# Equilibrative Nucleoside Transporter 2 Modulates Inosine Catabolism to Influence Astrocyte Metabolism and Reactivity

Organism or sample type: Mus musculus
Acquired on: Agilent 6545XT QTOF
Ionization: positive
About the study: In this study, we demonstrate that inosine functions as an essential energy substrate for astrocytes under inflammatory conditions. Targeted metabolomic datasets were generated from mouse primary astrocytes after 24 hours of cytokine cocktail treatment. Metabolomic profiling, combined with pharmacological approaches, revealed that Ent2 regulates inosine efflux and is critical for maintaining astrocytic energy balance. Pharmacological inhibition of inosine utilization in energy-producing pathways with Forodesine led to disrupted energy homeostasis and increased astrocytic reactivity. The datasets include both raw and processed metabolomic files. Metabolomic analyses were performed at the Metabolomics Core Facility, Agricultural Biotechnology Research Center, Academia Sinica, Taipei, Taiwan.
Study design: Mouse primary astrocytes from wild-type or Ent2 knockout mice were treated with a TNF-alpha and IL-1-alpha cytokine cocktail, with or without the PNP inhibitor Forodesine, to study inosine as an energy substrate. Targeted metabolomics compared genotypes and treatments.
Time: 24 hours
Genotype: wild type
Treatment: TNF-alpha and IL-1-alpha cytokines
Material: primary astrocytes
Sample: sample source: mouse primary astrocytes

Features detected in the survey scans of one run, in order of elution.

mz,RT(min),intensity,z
446.134,6.20,3.0e2,-
673.094,6.21,7.9e2,-
123.055,6.21,3.6e2,-
689.067,6.21,3.5e2,-
375.097,6.21,8.7e2,-
84.045,6.21,7.9e2,-
657.120,6.21,5.0e2,-
144.113,6.21,4.6e2,-
586.252,6.21,3.7e2,-
142.142,6.21,3.4e2,-
711.048,6.21,2.9e2,-
143.154,6.22,3.8e2,-
359.123,6.22,3.3e2,-
111.044,6.22,3.2e2,-
156.148,6.23,4.6e2,-
112.087,6.23,3.0e2,-
117.074,6.23,3.0e2,-
463.317,6.23,2.8e2,-
191.140,6.23,2.8e2,-
180.998,6.23,2.8e2,-
137.096,6.24,3.1e2,-
437.302,6.24,3.0e2,-
105.954,6.25,6.4e2,-
55.054,6.25,4.8e2,-
100.075,6.25,3.5e2,-
155.070,6.26,3.3e2,-
90.935,6.27,5.2e2,-
153.091,6.27,3.4e2,-
234.832,6.27,2.8e2,-
153.138,6.28,4.0e2,-
103.955,6.29,1.4e3,-
263.134,6.29,3.5e2,-
109.064,6.30,4.1e2,-
109.101,6.31,5.0e2,-
91.054,6.31,4.3e2,-
212.851,6.31,3.3e2,-
505.971,6.33,6.4e2,-
521.944,6.34,6.8e2,-
543.927,6.34,4.1e2,-
165.054,6.34,2.9e2,-
85.065,6.34,2.6e2,-
124.086,6.36,3.4e2,-
196.877,6.36,5.2e2,-
180.904,6.36,4.4e2,-
629.242,6.37,8.5e2,-
218.859,6.37,3.3e2,-
147.169,6.39,3.5e2,-
205.154,6.39,2.5e2,-
95.024,6.40,4.9e2,-
183.102,6.40,2.6e2,-
203.222,6.41,8.1e2,-
172.181,6.41,3.4e2,-
301.152,6.41,9.5e2,-
130.141,6.41,5.4e2,-
113.115,6.41,3.0e2,-
132.076,6.43,4.8e2,-
129.101,6.44,3.2e2,-
147.113,6.45,1.1e3,-
85.065,6.45,3.9e2,-
567.957,6.45,3.0e2,-
262.051,6.45,2.9e2,-
124.086,6.45,2.8e2,-
98.975,6.46,1.4e3,-
188.115,6.46,3.6e2,-
583.933,6.46,5.3e2,-
125.071,6.46,2.7e2,-
545.977,6.47,1.1e3,-
561.951,6.47,1.0e3,-
182.079,6.48,5.9e2,-
127.074,6.48,4.0e2,-
111.080,6.49,5.2e2,-
113.045,6.49,4.7e2,-
140.056,6.49,4.4e2,-
152.070,6.50,3.0e2,-
413.212,6.51,9.1e2,-
128.070,6.51,3.5e2,-
155.069,6.51,3.4e2,-
144.138,6.54,4.3e2,-
137.097,6.54,3.0e2,-
124.076,6.55,4.4e2,-
112.076,6.55,3.5e2,-
138.066,6.57,6.6e2,-
154.086,6.57,2.4e2,-
123.055,6.58,2.7e2,-
165.054,6.59,3.5e2,-
250.987,6.59,2.5e2,-
153.091,6.61,3.1e2,-
112.061,6.61,3.8e2,-
153.138,6.61,3.5e2,-
128.070,6.61,2.7e2,-
320.217,6.62,4.6e2,-
90.935,6.63,3.6e2,-
125.071,6.63,3.2e2,-
240.170,6.64,4.7e2,-
139.050,6.64,4.3e2,-
100.075,6.66,1.0e3,-
176.875,6.67,4.6e2,-
147.113,6.72,1.2e3,-
172.181,6.72,4.0e2,-
111.080,6.73,4.5e2,-
129.102,6.74,8.1e2,-
153.091,6.74,3.0e2,-
128.126,6.75,3.2e2,-
165.054,6.75,2.6e2,-
152.070,6.75,3.1e2,-
437.302,6.75,2.4e2,-
130.159,6.76,4.1e2,-
218.859,6.77,3.0e2,-
112.062,6.77,2.4e2,-
250.986,6.78,3.1e2,-
90.110,6.78,2.7e2,-
84.045,6.79,2.9e2,-
139.075,6.81,3.8e2,-
140.126,6.81,2.5e2,-
130.141,6.83,8.6e2,-
434.260,6.83,4.3e2,-
109.064,6.84,3.9e2,-
183.108,6.85,3.2e2,-
101.108,6.85,3.9e2,-
159.168,6.86,9.8e2,-
55.054,6.86,5.9e2,-
122.096,6.86,3.2e2,-
113.115,6.87,3.4e2,-
56.049,6.88,2.7e2,-
172.181,6.88,2.5e2,-
109.076,6.90,3.9e2,-
325.160,6.92,4.7e2,-
250.986,6.92,3.0e2,-
79.054,6.93,4.0e2,-
147.169,6.94,5.3e2,-
262.128,6.94,3.2e2,-
90.935,6.95,2.8e2,-
198.196,6.95,8.3e2,-
117.102,6.98,1.1e3,-
187.143,6.99,7.4e2,-
128.070,7.00,3.4e2,-
186.122,7.01,3.1e2,-
725.004,7.01,2.8e2,3
103.086,7.02,6.3e2,-
82.065,7.03,1.0e3,-
143.154,7.03,4.4e2,-
125.071,7.03,3.1e2,-
790.064,7.05,4.2e2,-
227.186,7.08,5.2e2,-
58.065,7.10,1.1e3,-
99.099,7.10,4.8e2,-
124.086,7.10,3.1e2,-
203.222,7.11,1.3e3,-
142.031,7.12,9.3e2,-
105.954,7.13,4.0e2,-
790.065,7.14,4.4e2,-
199.132,7.14,3.6e2,-
110.096,7.15,8.3e2,-
244.147,7.15,8.6e2,-
152.070,7.15,3.7e2,-
128.070,7.15,2.9e2,-
176.147,7.15,2.9e2,-
179.128,7.16,3.6e2,-
109.064,7.16,3.5e2,-
789.973,7.17,4.0e2,-
263.170,7.18,7.5e2,-
847.588,7.18,3.8e2,-
726.507,7.19,9.4e2,-
726.220,7.19,6.2e2,-
230.131,7.19,6.0e2,-
726.793,7.19,4.3e2,-
125.071,7.19,3.1e2,-
847.422,7.20,4.0e2,-
1016.705,7.20,3.6e2,-
726.364,7.20,6.6e2,-
726.651,7.20,5.1e2,-
847.256,7.20,5.0e2,-
174.077,7.20,3.5e2,-
1016.503,7.20,3.3e2,-
239.113,7.22,6.5e2,-
121.101,7.22,5.6e2,-
291.184,7.22,5.6e2,-
196.877,7.22,2.7e2,-
128.126,7.23,3.4e2,-
142.142,7.24,4.1e2,-
158.118,7.24,3.7e2,-
132.076,7.24,3.3e2,-
96.080,7.25,7.3e2,-
79.054,7.25,3.0e2,-
790.064,7.26,3.9e2,-
113.115,7.26,3.7e2,-
105.954,7.26,3.5e2,-
160.901,7.27,1.2e3,-
155.069,7.28,3.5e2,-
251.981,7.28,2.8e2,-
429.239,7.31,2.7e2,-
123.055,7.33,2.6e2,-
153.138,7.35,4.1e2,-
165.054,7.35,3.6e2,-
375.097,7.35,3.9e2,-
180.904,7.35,3.4e2,-
109.064,7.36,4.3e2,-
153.091,7.37,3.8e2,-
132.076,7.39,3.3e2,-
139.075,7.40,3.4e2,-
107.086,7.40,2.8e2,-
232.165,7.40,4.4e2,-
250.987,7.40,3.5e2,-
137.097,7.40,2.9e2,-
223.976,7.41,6.7e2,-
100.075,7.41,3.7e2,-
122.081,7.42,1.4e3,-
706.226,7.43,1.3e3,-
618.199,7.43,5.7e2,-
105.953,7.43,3.8e2,-
617.949,7.44,1.2e3,-
706.083,7.44,1.1e3,-
705.939,7.44,1.0e3,-
706.369,7.44,9.0e2,-
706.511,7.44,4.8e2,-
180.998,7.44,3.3e2,-
823.594,7.45,9.1e2,-
988.311,7.45,8.4e2,-
618.074,7.45,8.1e2,-
988.111,7.45,7.6e2,-
823.426,7.45,7.3e2,3
823.929,7.45,5.8e2,-
127.075,7.45,3.0e2,-
617.823,7.45,7.0e2,2
988.511,7.45,5.1e2,-
243.158,7.45,3.0e2,-
129.101,7.45,2.9e2,-
111.080,7.46,6.9e2,-
987.909,7.46,4.7e2,-
176.875,7.46,2.9e2,-
104.071,7.47,9.4e2,-
130.086,7.47,2.7e2,-
155.069,7.49,3.3e2,-
79.054,7.49,3.1e2,-
124.076,7.49,3.1e2,-
299.207,7.50,3.8e2,-
153.138,7.50,3.5e2,-
125.071,7.51,3.3e2,-
165.054,7.51,2.5e2,-
128.125,7.52,2.8e2,-
129.102,7.53,2.9e2,-
109.064,7.54,4.6e2,-
437.097,7.54,3.6e2,-
113.115,7.55,4.5e2,-
212.094,7.56,3.6e2,-
364.202,7.56,3.3e2,-
281.048,7.57,2.9e2,-
143.154,7.58,3.1e2,-
624.192,7.59,1.4e3,-
1035.091,7.59,5.2e2,-
720.930,7.60,1.3e3,-
841.083,7.60,1.3e3,3
715.643,7.60,1.2e3,-
735.927,7.60,1.2e3,-
1029.693,7.60,1.1e3,1
623.940,7.60,9.9e2,2
713.646,7.60,9.5e2,-
85.910,7.60,8.9e2,-
712.787,7.60,8.6e2,-
1005.292,7.60,7.9e2,1
1014.297,7.60,7.8e2,-
724.501,7.60,7.7e2,-
1247.120,7.60,7.7e2,-
713.790,7.60,6.5e2,-
1013.896,7.60,6.3e2,-
736.357,7.60,6.3e2,-
715.929,7.60,6.1e2,-
1013.294,7.60,5.9e2,-
1013.096,7.60,5.8e2,1
721.646,7.60,5.4e2,-
736.499,7.60,5.2e2,-
857.575,7.60,5.1e2,2
747.067,7.60,5.1e2,-
838.415,7.60,5.1e2,-
844.748,7.60,5.0e2,3
837.911,7.60,4.9e2,3
731.080,7.60,4.8e2,-
1247.622,7.60,4.8e2,-
1009.497,7.60,4.7e2,-
1034.691,7.60,4.7e2,-
862.580,7.60,4.6e2,3
852.423,7.60,4.6e2,-
1008.894,7.60,4.3e2,1
1034.492,7.60,4.2e2,-
857.469,7.60,4.0e2,-
1251.111,7.60,3.5e2,-
235.060,7.60,3.1e2,-
739.357,7.60,2.9e2,-
859.576,7.60,2.8e2,-
624.066,7.60,1.3e3,-
715.212,7.60,1.3e3,1
1005.692,7.60,1.2e3,-
1029.891,7.60,1.2e3,1
1005.491,7.60,1.1e3,-
858.246,7.60,1.1e3,3
840.916,7.60,1.1e3,3
832.419,7.60,1.0e3,-
1030.293,7.60,9.5e2,-
1030.093,7.60,9.2e2,-
1005.893,7.60,9.2e2,-
831.417,7.60,9.1e2,-
716.072,7.60,8.5e2,-
735.784,7.60,8.2e2,-
1241.124,7.60,8.1e2,-
834.078,7.60,7.4e2,-
838.079,7.60,7.3e2,2
1014.497,7.60,6.8e2,-
1030.492,7.60,6.7e2,-
1009.298,7.60,6.3e2,-
1013.494,7.60,6.2e2,-
1034.892,7.60,6.0e2,-
1029.494,7.60,5.8e2,-
862.413,7.60,5.7e2,3
1246.868,7.60,5.3e2,2
1013.696,7.60,5.1e2,1
718.642,7.60,4.9e2,-
730.650,7.60,4.6e2,-
735.639,7.60,4.2e2,-
1034.289,7.60,4.2e2,-
1005.092,7.60,4.0e2,-
718.784,7.60,4.0e2,-
869.915,7.60,3.9e2,-
626.815,7.60,3.9e2,-
1045.688,7.60,3.7e2,-
623.814,7.60,3.6e2,-
871.409,7.60,3.4e2,-
107.086,7.60,2.7e2,-
736.213,7.61,1.1e3,-
736.071,7.61,1.1e3,-
721.502,7.61,8.8e2,-
715.787,7.61,8.7e2,-
724.645,7.61,8.1e2,-
724.789,7.61,8.1e2,-
1000.692,7.61,8.1e2,-
1006.092,7.61,6.4e2,-
1009.097,7.61,6.1e2,-
730.794,7.61,6.1e2,-
718.497,7.61,5.5e2,-
725.217,7.61,5.5e2,-
1035.292,7.61,5.0e2,-
844.580,7.61,4.7e2,3
725.071,7.61,4.7e2,-
875.910,7.61,4.7e2,-
718.927,7.61,4.5e2,-
1071.466,7.61,3.9e2,-
854.411,7.61,3.7e2,1
1026.289,7.61,3.5e2,-
869.751,7.61,3.5e2,-
621.945,7.62,1.1e3,-
730.936,7.62,6.6e2,-
716.500,7.62,4.5e2,-
857.267,7.62,3.7e2,-
1071.583,7.62,3.0e2,-
624.318,7.63,9.6e2,-
857.370,7.63,3.2e2,-
871.244,7.63,3.1e2,3
624.565,7.63,3.0e2,-
180.998,7.64,3.6e2,-
375.097,7.65,4.4e2,-
281.048,7.65,4.2e2,-
262.176,7.65,3.4e2,-
73.085,7.68,4.6e2,-
109.076,7.69,3.1e2,-
112.076,7.69,2.9e2,-
421.328,7.69,2.9e2,-
124.076,7.70,3.9e2,-
139.075,7.70,3.1e2,-
180.904,7.70,2.9e2,-
129.102,7.70,2.7e2,-
712.793,7.70,5.3e2,-
111.080,7.70,4.7e2,-
712.219,7.71,1.2e3,-
712.362,7.71,1.1e3,-
830.754,7.71,5.9e2,3
153.091,7.71,4.0e2,-
99.099,7.71,3.5e2,-
156.961,7.71,3.2e2,-
137.096,7.71,2.9e2,-
144.102,7.71,2.8e2,-
712.506,7.72,9.6e2,-
830.589,7.72,5.2e2,3
79.054,7.72,4.1e2,-
711.934,7.72,3.5e2,-
712.076,7.73,8.0e2,-
712.648,7.73,6.4e2,-
623.442,7.73,3.8e2,-
996.902,7.73,2.9e2,-
250.987,7.74,4.2e2,-
779.336,7.75,4.6e2,-
113.115,7.75,3.3e2,-
164.929,7.75,2.4e2,-
84.045,7.76,2.7e2,-
483.272,7.77,4.5e2,-
55.054,7.77,3.9e2,-
147.168,7.78,4.1e2,-
91.054,7.78,3.7e2,-
128.070,7.78,3.4e2,-
175.119,7.79,5.2e2,-
132.076,7.79,3.2e2,-
105.954,7.80,2.9e2,-
